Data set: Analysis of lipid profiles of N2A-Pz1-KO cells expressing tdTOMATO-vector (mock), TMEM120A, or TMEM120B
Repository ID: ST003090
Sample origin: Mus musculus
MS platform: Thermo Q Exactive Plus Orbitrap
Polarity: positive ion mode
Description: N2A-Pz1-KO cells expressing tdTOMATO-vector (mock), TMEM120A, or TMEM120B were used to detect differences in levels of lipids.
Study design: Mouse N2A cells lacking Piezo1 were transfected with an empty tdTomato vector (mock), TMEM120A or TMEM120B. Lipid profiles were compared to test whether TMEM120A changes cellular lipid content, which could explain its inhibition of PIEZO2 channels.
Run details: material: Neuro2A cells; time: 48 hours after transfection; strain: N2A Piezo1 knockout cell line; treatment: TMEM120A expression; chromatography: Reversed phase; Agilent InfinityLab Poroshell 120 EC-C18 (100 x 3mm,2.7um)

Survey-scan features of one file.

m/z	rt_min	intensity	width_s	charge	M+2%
768.574	13.14	3.1e5	11	1	-
850.587	13.14	2.1e5	13	-	-
357.336	13.14	1.1e5	7	-	-
858.583	13.14	1.1e5	5	-	-
788.575	13.15	3.6e5	13	1	-
718.029	13.15	3.5e5	6	-	-
764.590	13.15	2.5e5	8	1	-
737.602	13.15	2.3e5	11	-	-
690.529	13.15	1.8e5	12	-	-
591.946	13.15	1.6e5	36	-	-
383.330	13.15	1.4e5	9	-	-
573.506	13.15	1.1e5	13	-	-
438.378	13.15	1.1e5	4	-	-
409.237	13.15	9.2e4	10	-	-
760.627	13.16	2.8e5	7	1	-
516.425	13.17	1.2e5	7	-	-
594.523	13.17	9.7e4	13	-	-
585.592	13.17	9.5e4	13	-	-
737.639	13.18	5.6e5	8	-	-
915.594	13.18	1.9e5	13	-	-
817.613	13.18	1.0e5	4	-	-
770.529	13.18	9.6e4	13	-	-
366.336	13.19	1.5e5	11	-	-
899.599	13.19	1.5e5	5	-	-
788.615	13.19	9.6e4	5	-	-
416.388	13.19	7.5e5	10	1	-
816.610	13.19	1.0e5	13	-	-
691.532	13.19	9.5e4	10	-	-
731.038	13.20	4.3e5	5	-	-
778.566	13.20	3.0e5	11	-	-
741.654	13.20	2.8e5	9	-	-
729.556	13.20	2.0e5	8	-	-
679.546	13.20	1.5e5	17	-	-
682.560	13.20	1.4e5	9	-	-
482.404	13.20	9.7e4	6	-	-
625.967	13.20	9.0e4	3	-	-
607.556	13.21	6.1e5	13	1	-
314.305	13.21	4.5e5	9	-	-
635.500	13.21	2.1e5	3	-	-
726.950	13.21	1.6e5	7	-	-
725.511	13.21	1.4e5	9	-	-
652.526	13.21	1.3e5	8	-	-
932.621	13.22	7.3e5	12	1	-
510.487	13.22	7.3e5	11	-	-
382.367	13.22	2.7e5	11	-	-
492.477	13.22	2.0e5	8	-	-
665.494	13.22	1.4e5	11	-	-
803.560	13.22	1.0e5	15	-	-
367.356	13.22	9.7e4	5	-	-
733.187	13.22	9.2e4	4	-	-
724.548	13.23	2.2e5	11	-	-
799.544	13.23	1.9e5	13	-	-
663.514	13.23	1.9e5	13	-	-
493.480	13.23	1.3e5	3	-	-
643.565	13.23	1.1e5	5	-	-
512.503	13.24	6.9e5	11	1	-
729.055	13.24	1.8e5	7	-	-
916.597	13.24	1.4e5	5	-	-
461.366	13.24	1.4e5	9	-	-
739.508	13.25	4.8e5	11	-	-
655.565	13.25	2.8e5	12	1	-
775.566	13.25	2.1e5	13	-	-
701.511	13.25	1.5e5	14	-	-
563.915	13.25	1.5e5	16	-	-
702.506	13.25	1.2e5	4	-	-
1093.733	13.25	1.1e5	5	-	-
325.309	13.25	1.1e5	7	-	-
716.557	13.25	8.7e5	22	1	-
777.562	13.25	6.0e5	11	-	-
664.490	13.25	3.7e5	11	-	-
678.542	13.25	3.7e5	12	-	-
920.620	13.25	1.4e5	15	-	-
736.583	13.26	3.4e5	13	1	-
820.661	13.26	2.5e5	13	-	-
511.491	13.26	2.3e5	10	-	-
740.557	13.26	1.8e5	13	-	-
370.367	13.26	1.7e5	13	-	-
771.511	13.26	1.2e5	6	-	-
585.556	13.26	1.0e5	7	-	-
537.523	13.27	2.5e5	13	1	-
755.035	13.27	2.0e5	10	-	-
1110.320	13.27	1.6e5	8	-	-
731.921	13.27	1.5e5	6	1	-
502.446	13.28	2.3e5	9	-	-
823.586	13.28	1.2e5	18	-	-
353.174	13.28	9.6e4	5	-	-
913.576	13.29	5.3e5	12	1	-
819.657	13.29	4.4e5	12	-	-
662.510	13.29	4.3e5	13	-	-
791.306	13.29	9.0e4	5	-	-
833.672	13.30	5.6e5	13	1	-
633.571	13.30	3.8e5	11	-	-
714.505	13.30	3.3e5	18	1	-
719.596	13.30	1.7e5	9	-	-
362.341	13.30	1.5e5	5	-	-
896.621	13.30	1.1e5	11	-	-
316.320	13.30	1.1e5	13	-	-
736.564	13.31	6.5e5	13	-	-
893.601	13.31	3.4e5	12	-	-
779.597	13.31	1.1e5	11	-	-
619.410	13.32	3.9e5	9	2	-
770.507	13.32	2.7e5	8	-	-
745.047	13.32	1.9e5	5	-	-
519.496	13.32	1.9e5	13	-	-
788.522	13.32	1.5e5	8	-	-
1109.316	13.32	1.5e5	10	-	-
821.664	13.32	9.6e4	7	-	-
794.615	13.32	5.7e5	15	-	-
814.590	13.32	2.9e5	10	-	-
852.603	13.32	2.4e5	13	-	-
828.572	13.32	2.0e5	9	1	-
875.599	13.32	2.0e5	13	-	-
731.942	13.32	1.6e5	11	-	-
857.587	13.32	1.4e5	4	-	-
630.401	13.32	1.4e5	4	-	-
947.720	13.32	1.3e5	4	-	-
672.413	13.32	1.3e5	13	-	-
778.533	13.33	1.5e5	6	-	-
558.485	13.33	1.5e5	16	1	-
733.183	13.33	1.4e5	8	-	-
946.718	13.33	1.3e5	10	-	-
506.420	13.33	1.1e5	4	-	-
732.769	13.33	9.8e4	8	-	-
879.594	13.33	9.5e4	3	-	-
486.354	13.33	9.3e4	4	-	-
822.584	13.34	2.4e5	15	-	-
409.382	13.34	1.2e5	5	-	-
704.558	13.35	5.2e5	15	-	-
518.492	13.35	3.4e5	15	-	-
580.537	13.35	3.0e5	12	-	-
646.503	13.35	2.6e5	6	-	-
538.509	13.35	1.7e5	5	-	-
829.554	13.35	1.6e5	9	-	-
795.572	13.35	1.6e5	12	-	-
768.044	13.35	1.4e5	10	-	-
760.626	13.35	1.4e5	3	-	-
615.570	13.35	9.9e4	4	-	-
804.572	13.36	4.8e5	20	-	-
385.346	13.36	4.7e5	11	-	-
632.417	13.36	4.5e5	8	2	-
591.570	13.36	2.3e5	9	1	-
668.645	13.36	1.8e5	8	-	-
1109.818	13.36	1.8e5	7	-	-
751.568	13.36	1.7e5	9	-	-
724.952	13.36	1.2e5	6	2	-
512.550	13.36	1.2e5	5	-	-
1122.324	13.36	1.1e5	5	2	-
757.053	13.37	8.4e5	8	-	-
851.599	13.37	5.3e5	13	-	-
770.224	13.37	2.5e5	14	-	-
862.555	13.37	1.9e5	14	-	-
537.165	13.37	1.9e5	9	-	-
769.051	13.37	1.8e5	6	-	-
744.949	13.37	1.5e5	4	-	-
1137.732	13.37	1.5e5	12	-	-
620.413	13.37	1.5e5	10	-	-
972.733	13.37	1.2e5	8	-	-
444.419	13.37	1.0e5	11	-	-
859.586	13.37	9.6e4	5	-	-
537.506	13.38	6.3e5	12	-	-
805.554	13.38	3.4e5	12	-	-
781.612	13.38	2.5e5	11	-	-
677.510	13.38	1.7e5	9	-	-
795.619	13.38	1.3e5	12	-	-
731.922	13.38	1.2e5	7	-	-
853.605	13.38	1.1e5	6	-	-
818.580	13.38	4.0e5	12	-	-
828.549	13.38	2.1e5	9	-	-
657.580	13.38	1.8e5	15	-	-
427.393	13.38	1.6e5	17	-	-
392.373	13.38	9.1e4	7	-	-
859.688	13.39	2.3e5	15	-	-
633.421	13.39	1.6e5	9	-	-
804.550	13.40	7.7e5	12	-	-
751.302	13.40	5.2e5	14	-	-
805.577	13.40	3.1e5	19	-	-
764.615	13.40	2.6e5	12	1	-
796.524	13.40	1.7e5	8	-	-
815.594	13.40	1.4e5	16	-	-
621.973	13.40	1.2e5	11	-	-
403.232	13.40	1.2e5	7	-	-
917.610	13.40	1.2e5	6	-	-
526.566	13.40	1.2e5	9	-	-
1138.735	13.40	9.3e4	5	-	-
549.469	13.40	9.3e4	4	-	-
780.609	13.41	5.7e5	11	-	-
934.636	13.41	3.3e5	14	-	-
750.564	13.41	3.0e5	10	-	-
661.516	13.41	2.7e5	15	-	-
712.488	13.41	2.0e5	13	1	-
786.503	13.41	1.9e5	9	-	-
696.543	13.41	1.7e5	11	-	-
426.449	13.41	1.4e5	10	-	-
777.327	13.42	2.9e5	8	-	-
866.625	13.42	1.7e5	10	1	-
653.998	13.42	1.3e5	8	-	-
536.165	13.43	4.7e5	9	-	-
858.582	13.43	1.9e5	17	-	-
386.349	13.43	1.8e5	12	-	-
738.571	13.43	1.1e5	7	-	-
579.534	13.44	5.5e5	16	-	-
845.672	13.44	2.8e5	13	1	-
673.542	13.44	1.8e5	10	-	-
798.561	13.44	1.8e5	8	-	-
816.621	13.44	1.7e5	11	-	-
538.161	13.44	1.7e5	6	-	-
777.599	13.44	1.3e5	12	-	-
1155.763	13.44	8.9e4	5	-	-
695.541	13.44	5.5e5	16	-	-
425.446	13.44	3.9e5	10	-	-
824.578	13.44	3.7e5	7	1	-
794.261	13.44	1.8e5	17	-	-
767.080	13.44	1.7e5	7	-	-
696.570	13.44	1.2e5	7	-	-
337.307	13.45	2.9e5	10	-	-
811.288	13.45	2.2e5	12	-	-
525.506	13.45	2.2e5	7	-	-
788.331	13.45	2.2e5	9	-	-
860.600	13.45	1.7e5	16	-	-
840.607	13.45	1.5e5	11	-	-
752.521	13.45	1.5e5	16	-	-
752.542	13.45	1.4e5	16	-	-
822.611	13.45	1.4e5	13	-	-
336.325	13.45	1.4e5	5	-	-
600.519	13.45	1.0e5	5	-	-
820.605	13.46	8.7e5	18	-	-
776.597	13.46	6.4e5	12	-	-
616.514	13.46	6.3e5	8	1	-
762.599	13.46	3.8e5	16	1	-
831.569	13.46	3.2e5	10	-	-
804.326	13.46	2.3e5	8	-	-
725.508	13.46	1.9e5	10	-	-
699.492	13.46	1.7e5	5	-	-
461.439	13.46	1.7e5	9	-	-
860.692	13.46	1.6e5	15	-	-
751.600	13.46	1.5e5	11	-	-
839.608	13.46	1.4e5	9	-	-
429.372	13.46	1.3e5	8	-	-
854.733	13.46	1.3e5	5	-	-
409.236	13.46	1.2e5	9	-	-
833.637	13.46	9.9e4	8	-	-
843.628	13.47	2.7e5	11	-	-
632.509	13.47	2.4e5	12	-	-
476.445	13.47	1.9e5	15	-	-
782.060	13.47	1.9e5	7	-	-
687.558	13.47	1.8e5	7	1	-
607.566	13.47	1.6e5	11	-	-
780.266	13.47	1.5e5	10	-	-
754.072	13.47	1.4e5	5	-	-
1154.759	13.47	1.0e5	10	-	-
763.584	13.47	9.7e4	4	-	-
770.568	13.48	7.2e5	20	-	-
769.555	13.48	5.0e5	12	2	-
911.640	13.48	3.2e5	10	-	-
807.629	13.48	2.5e5	10	-	-
877.615	13.48	2.5e5	9	-	-
443.409	13.48	2.2e5	10	-	-
816.536	13.48	2.1e5	16	-	-
935.639	13.48	2.1e5	13	-	-
587.441	13.48	1.8e5	12	-	-
778.584	13.48	1.8e5	13	-	-
465.391	13.48	1.3e5	7	-	-
617.586	13.48	1.3e5	5	-	-
621.469	13.48	9.7e4	3	-	-
730.573	13.49	6.2e5	8	1	-
821.608	13.49	4.1e5	15	-	-
737.567	13.49	2.9e5	11	-	-
528.461	13.49	2.3e5	16	-	-
705.561	13.49	2.1e5	13	-	-
820.584	13.49	2.1e5	7	-	-
376.395	13.49	1.5e5	7	-	-
915.591	13.49	1.5e5	10	-	-
578.659	13.49	1.3e5	12	-	-
554.513	13.49	1.1e5	11	-	-
840.716	13.49	1.1e5	6	-	-
432.885	13.49	1.0e5	7	-	-
697.522	13.49	9.1e4	3	-	-
722.559	13.50	6.8e5	14	1	-
460.435	13.50	5.3e5	9	-	-
725.530	13.50	3.8e5	11	-	-
763.506	13.50	2.0e5	8	-	-
371.357	13.50	1.6e5	11	-	-
506.492	13.50	1.6e5	12	-	-
830.587	13.50	1.5e5	8	-	-
793.545	13.50	9.0e4	4	-	-
758.284	13.51	8.7e5	10	1	-
775.311	13.51	8.6e5	10	1	-
524.503	13.51	6.1e5	9	-	-
806.625	13.51	4.8e5	9	-	-
800.578	13.51	4.6e5	10	1	-
586.437	13.51	3.8e5	9	-	-
554.477	13.51	1.6e5	7	-	-
315.122	13.51	1.5e5	16	-	-
563.539	13.51	1.2e5	19	-	-
895.615	13.51	9.8e4	4	-	-
842.590	13.51	8.6e5	11	1	-
777.582	13.51	7.7e5	13	-	-
830.565	13.51	6.0e5	12	-	-
678.337	13.51	4.0e5	8	-	-
722.586	13.51	2.2e5	8	-	-
683.292	13.51	2.1e5	9	-	-
794.551	13.51	1.9e5	5	-	-
878.618	13.51	1.5e5	9	-	-
864.622	13.51	1.3e5	9	-	-
566.912	13.51	1.2e5	17	-	-
463.345	13.51	1.0e5	9	-	-
724.526	13.52	8.4e5	9	-	-
862.615	13.52	6.3e5	13	-	-
762.503	13.52	4.5e5	7	-	-
812.518	13.52	2.9e5	8	1	-
634.584	13.52	2.4e5	9	-	-
846.620	13.52	2.2e5	6	-	-
486.451	13.52	2.1e5	8	-	-
461.366	13.52	1.6e5	18	-	-
720.364	13.52	1.5e5	6	-	-
403.232	13.52	1.3e5	10	-	-
441.393	13.52	1.2e5	10	-	-
1163.748	13.53	1.8e5	4	-	-
804.609	13.53	1.7e5	13	-	-
424.450	13.53	1.6e5	10	-	-
713.572	13.53	1.5e5	8	-	-
817.540	13.53	1.3e5	2	-	-
821.588	13.53	1.2e5	7	-	-
371.204	13.53	1.1e5	12	-	-
859.584	13.53	9.6e4	5	-	-
703.526	13.54	3.1e5	11	-	-
705.525	13.54	2.5e5	9	-	-
600.534	13.54	2.4e5	7	1	-
780.589	13.54	2.0e5	6	-	-
856.581	13.54	1.6e5	7	1	-
828.573	13.54	1.2e5	5	-	-
726.533	13.54	1.0e5	4	-	-
336.325	13.54	9.3e4	5	-	-
763.311	13.55	7.2e5	8	-	-
863.619	13.55	3.7e5	11	-	-
768.266	13.55	3.4e5	6	-	-
868.641	13.55	3.3e5	13	1	-
789.522	13.55	2.5e5	9	-	-
583.475	13.55	1.7e5	6	-	-
390.370	13.55	1.3e5	5	-	-
889.452	13.55	1.2e5	4	-	-
497.503	13.56	7.6e5	7	1	-
682.289	13.56	5.4e5	8	-	-
844.641	13.56	4.2e5	14	1	-
566.550	13.56	2.1e5	9	1	-
696.519	13.56	2.0e5	8	-	-
626.440	13.56	1.6e5	6	-	-
602.477	13.56	1.6e5	5	-	-
491.424	13.56	1.1e5	7	-	-
309.314	13.57	6.9e5	8	1	-
892.320	13.57	6.6e5	8	1	-
633.581	13.57	4.3e5	10	-	-
650.511	13.57	3.2e5	8	1	-
821.672	13.57	2.3e5	6	-	-
877.320	13.57	1.5e5	4	-	-
430.888	13.57	1.2e5	11	-	-
870.218	13.57	1.0e5	3	-	-
789.618	13.57	9.2e4	4	-	-
727.527	13.57	9.1e4	9	-	-
399.346	13.57	9.1e4	5	-	-
788.518	13.57	5.7e5	8	-	-
747.288	13.57	4.9e5	8	1	-
764.314	13.57	2.6e5	8	-	-
755.081	13.57	2.2e5	3	-	-
738.063	13.57	1.3e5	3	-	-
311.330	13.57	1.0e5	7	-	-
582.472	13.58	4.3e5	8	-	-
746.061	13.58	2.1e5	6	-	-
858.599	13.58	1.8e5	10	-	-
716.557	13.58	1.8e5	4	-	-
444.404	13.58	1.1e5	4	-	-
745.053	13.58	9.5e4	3	-	-
796.582	13.59	5.5e5	12	-	-
363.322	13.59	2.3e5	5	-	-
659.596	13.59	1.7e5	5	-	-
856.251	13.59	1.1e5	5	-	-
406.279	13.59	9.4e4	6	-	-
382.403	13.60	6.5e5	6	-	-
826.594	13.60	2.6e5	12	1	-
758.061	13.60	1.9e5	5	-	-
701.530	13.60	1.3e5	3	-	-
937.655	13.61	1.8e5	6	-	-
868.602	13.61	1.5e5	11	-	-
729.543	13.61	1.2e5	6	-	-
728.602	13.62	3.6e5	9	1	-
832.641	13.62	1.5e5	5	-	-
469.508	13.62	1.4e5	6	-	-
591.946	13.62	1.2e5	19	-	-
563.915	13.62	1.0e5	10	-	-
730.537	13.63	5.6e5	12	-	-
788.595	13.63	1.8e5	11	-	-
756.588	13.63	1.7e5	7	1	-
751.072	13.63	1.7e5	5	-	-
725.960	13.64	1.8e5	5	2	-
771.595	13.64	1.8e5	3	-	-
633.425	13.64	3.8e5	4	2	-
1182.791	13.64	2.0e5	3	-	-
798.540	13.65	3.2e5	8	-	-
802.593	13.65	2.1e5	6	-	-
778.536	13.65	2.1e5	8	-	-
